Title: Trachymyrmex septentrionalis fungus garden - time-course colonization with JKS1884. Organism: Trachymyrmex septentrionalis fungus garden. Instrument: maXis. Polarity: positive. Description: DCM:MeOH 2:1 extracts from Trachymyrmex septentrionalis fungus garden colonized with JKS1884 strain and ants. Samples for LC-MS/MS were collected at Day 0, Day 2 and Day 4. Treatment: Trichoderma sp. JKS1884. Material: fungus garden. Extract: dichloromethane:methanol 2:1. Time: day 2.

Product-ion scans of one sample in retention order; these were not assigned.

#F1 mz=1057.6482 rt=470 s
++++ >50%	1057.647
+++ 20-50%	331.183 347.184 405.226 571.348 573.337 589.333 601.332 613.340 629.366 641.364 643.381 701.386 723.441 741.455 742.460 771.421 811.462 865.545 881.540 899.552 900.555 901.563 1011.608
++ 5-20%	429.223 587.372 655.385 667.391 681.433 683.385 697.426 753.441 853.512 971.566 1023.644 1055.650

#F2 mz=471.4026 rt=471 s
++++ >50%	107.091 121.105 163.150 181.161 237.222
+++ 20-50%	95.092 97.108 109.107 111.086 111.122 123.119 135.120 139.114 149.136 191.179 219.212 306.126 362.184 435.377
++ 5-20%	97.071 99.083 115.118 125.101 133.104 136.122 151.116 164.152 187.150 199.167 209.191 220.215 238.223 250.059 399.365 417.371 418.370

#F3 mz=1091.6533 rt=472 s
++++ >50%	1091.645
+++ 20-50%	393.222 577.340 589.329 601.325 631.343 655.384 761.444 919.547 933.555 1089.652
++ 5-20%	109.105 349.158 431.238 447.226 449.249 503.264 505.274 543.303 559.348 561.334 573.348 600.355 641.364 653.371 659.394 699.442 713.430 725.419 727.418 739.466 741.410 743.426 901.546 920.538 934.562

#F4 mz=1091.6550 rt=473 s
++++ >50%	1091.660
+++ 20-50%	149.099 333.195 447.238 459.232 473.248 505.272 587.352 589.337 599.353 601.333 603.352 604.333 613.334 615.349 617.357 713.416 727.443 739.455 741.456 761.452 787.446 801.487 919.552 933.550 934.548 961.588 963.513 1057.642
++ 5-20%	167.109 305.141 389.228 515.282 561.332 697.417 709.417

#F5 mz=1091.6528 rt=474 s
++++ >50%	1091.655
+++ 20-50%	207.097 333.199 443.236 491.255 503.266 543.331 577.334 587.353 589.342 601.333 603.349 615.353 616.351 629.370 761.434 801.472 873.489 933.562 934.558
++ 5-20%	365.229 389.223 571.311 590.327 599.361 613.348 617.362 687.388 699.424 728.485 731.459 743.474 873.536 922.563 961.580 1057.652

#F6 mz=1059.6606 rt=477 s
++++ >50%	1059.661
+++ 20-50%	629.364 813.471 867.552 901.564 971.575 1057.647
++ 5-20%	333.201 335.219 337.159 405.224 445.254 461.250 555.328 559.324 587.354 613.365 625.372 643.381 667.381 669.397 681.423 683.406 725.432 725.458 741.453 755.469 795.475 865.547 883.561 902.573 972.571 973.587 1013.616 1025.659 1026.654

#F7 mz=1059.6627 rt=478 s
++++ >50%	1059.663
+++ 20-50%	589.336 629.362 813.477 901.570 902.572 971.571
++ 5-20%	389.228 405.222 531.323 557.345 573.342 625.369 627.383 641.365 643.382 655.383 667.384 683.399 683.439 699.427 711.435 729.466 741.458 743.469 755.472 771.472 795.483 797.524 867.550 868.558 955.620 972.579 1013.621 1025.657 1057.649

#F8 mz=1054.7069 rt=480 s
++++ >50%	107.091 109.107 119.088 133.106 145.104 147.118 157.105 161.136 241.145 261.221 589.333 653.376 755.467 813.469 901.565 971.583
+++ 20-50%	121.103 131.090 135.118 137.100 139.114 151.113 155.109 159.120 163.113 259.203 275.201 333.207 395.241 405.225 613.330 629.370 683.433 741.451 1013.624 1025.675

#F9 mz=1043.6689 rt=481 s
++++ >50%	1043.661
+++ 20-50%	121.105 629.362 644.390 725.462 741.475 797.488 885.578 886.581 955.582 956.587 997.617 1041.646
++ 5-20%	279.163 331.193 417.215 519.272 557.309 557.344 573.331 585.377 601.345 630.373 643.388 655.398 667.383 683.413 699.441 715.464 729.452 739.434 743.475 795.467 809.493 884.555 939.616

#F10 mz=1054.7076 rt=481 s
++++ >50%	105.076 119.090 121.107 131.089 135.121 137.101 139.114 145.105 147.122 149.098 161.135 171.118 173.125 177.130 197.132 199.149 227.129 257.191 259.206 275.202 277.217 307.195 405.222 589.331 613.335 811.508 901.572 1013.619 1054.709
+++ 20-50%	133.104 213.164 429.226 513.326 603.356 629.376 781.462

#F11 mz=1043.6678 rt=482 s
++++ >50%	885.570 1043.668
+++ 20-50%	501.281 557.342 587.348 589.338 685.402 741.463 755.460 797.486 865.559 867.558 884.556
++ 5-20%	147.121 181.050 389.229 405.225 419.205 531.319 555.333 571.360 590.342 601.339 611.346 613.355 617.359 629.375 643.377 715.454 739.459 798.497 839.523 886.574 915.531 955.586 1041.649

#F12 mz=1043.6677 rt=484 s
++++ >50%	1043.669
+++ 20-50%	589.336 643.384 797.489 883.571 885.573 956.593 957.601 1041.654
++ 5-20%	433.225 443.245 447.237 475.266 503.265 517.276 529.311 531.344 601.343 613.379 683.405 713.435 725.424 729.450 737.460 742.463 753.411 753.483 755.472 773.476 827.559 886.570 901.568 955.571 997.623 1009.671 1010.648
